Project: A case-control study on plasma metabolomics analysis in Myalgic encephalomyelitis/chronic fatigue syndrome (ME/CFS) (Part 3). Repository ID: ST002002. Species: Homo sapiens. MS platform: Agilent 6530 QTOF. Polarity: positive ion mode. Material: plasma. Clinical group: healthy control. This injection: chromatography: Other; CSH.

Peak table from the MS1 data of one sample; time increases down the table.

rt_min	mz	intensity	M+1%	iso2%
4.85	989.409	4.5e3	-	-
4.85	717.570	3.6e3	-	-
4.85	836.575	3.1e3	-	-
4.85	698.555	3.0e3	-	-
4.85	907.557	2.7e3	-	-
4.85	738.547	2.6e3	63	-
4.85	820.580	2.3e3	-	-
4.85	914.539	2.2e3	-	-
4.86	404.386	5.3e3	34	-
4.86	338.341	3.9e3	-	-
4.87	390.282	3.4e3	-	-
4.87	387.369	3.2e3	-	-
4.87	242.124	2.8e3	-	-
4.87	162.120	2.6e3	-	-
4.87	300.288	6.2e3	-	-
4.87	854.554	6.1e3	-	-
4.87	661.525	4.1e3	-	-
4.87	653.549	3.3e3	51	-
4.87	138.906	2.6e3	-	-
4.88	792.587	8.5e3	-	-
4.88	858.594	6.7e3	55	26
4.88	740.554	5.4e3	50	-
4.88	885.546	5.4e3	-	-
4.88	464.385	4.7e3	-	-
4.88	662.520	4.0e3	-	-
4.88	856.456	3.5e3	-	-
4.88	480.393	2.9e3	-	-
4.88	753.571	2.8e3	-	-
4.88	855.461	2.5e3	-	-
4.89	417.368	7.5e3	22	-
4.89	880.588	5.6e3	-	-
4.89	755.595	4.6e3	-	-
4.89	767.564	4.0e3	-	-
4.89	178.119	3.6e3	-	-
4.89	902.569	3.5e3	57	-
4.90	413.264	3.7e3	-	-
4.90	219.205	2.6e3	-	-
4.91	240.227	8.1e3	-	-
4.91	381.286	3.4e3	-	-
4.91	242.223	3.3e3	-	-
4.91	440.219	2.8e3	-	-
4.91	250.987	2.6e3	-	-
4.91	415.356	2.6e3	-	-
4.91	368.418	2.5e3	-	-
4.91	272.264	4.3e3	-	-
4.91	493.407	4.1e3	-	-
4.91	352.253	3.8e3	-	-
4.91	166.101	3.5e3	-	-
4.92	828.558	2.6e3	-	-
4.92	440.212	2.6e3	-	-
4.93	551.420	5.4e3	-	-
4.93	205.189	4.4e3	-	-
4.93	909.433	3.9e3	70	-
4.93	772.579	3.3e3	-	-
4.93	908.438	2.9e3	-	-
4.93	614.419	2.3e3	-	-
4.94	550.415	9.0e3	-	-
4.94	842.625	5.0e3	-	-
4.94	153.137	3.8e3	-	-
4.94	414.272	2.5e3	-	-
4.95	380.278	8.8e3	-	-
4.95	1096.831	4.4e3	81	-
4.95	1553.126	3.5e3	59	-
4.95	1285.383	3.0e3	95	66
4.95	258.103	2.8e3	-	-
4.95	301.286	2.3e3	-	-
4.96	766.561	8.6e3	-	-
4.96	920.467	4.5e3	69	91
4.96	480.400	2.8e3	-	-
4.96	924.018	2.7e3	-	-
4.96	1511.140	2.1e3	95	-
4.96	1614.138	6.2e3	113	-
4.96	1546.089	5.2e3	103	75
4.96	350.255	4.7e3	-	-
4.96	899.659	4.2e3	-	-
4.96	787.562	4.0e3	-	-
4.96	200.073	3.2e3	-	-
4.96	228.109	3.1e3	-	-
4.96	796.575	3.0e3	-	-
4.96	1586.607	2.6e3	-	-
4.96	768.576	2.5e3	-	-
4.96	1224.305	2.2e3	161	-
4.96	545.931	2.1e3	-	-
4.97	805.050	8.2e3	-	-
4.97	1575.612	4.4e3	135	-
4.97	754.545	3.4e3	-	-
4.98	1195.330	5.1e3	186	-
4.98	1575.129	4.4e3	136	65
4.98	566.941	3.5e3	-	-
4.98	1644.062	2.6e3	111	105
4.98	1225.812	2.5e3	-	-
4.98	978.426	2.4e3	-	-
4.99	1487.148	5.4e3	85	42
4.99	727.569	2.9e3	-	-
4.99	900.669	2.9e3	-	-
4.99	742.592	2.5e3	-	-
5.00	888.528	5.7e3	66	-
5.00	1654.105	3.9e3	121	-
5.00	136.071	3.2e3	-	-
5.00	836.604	2.1e3	-	-
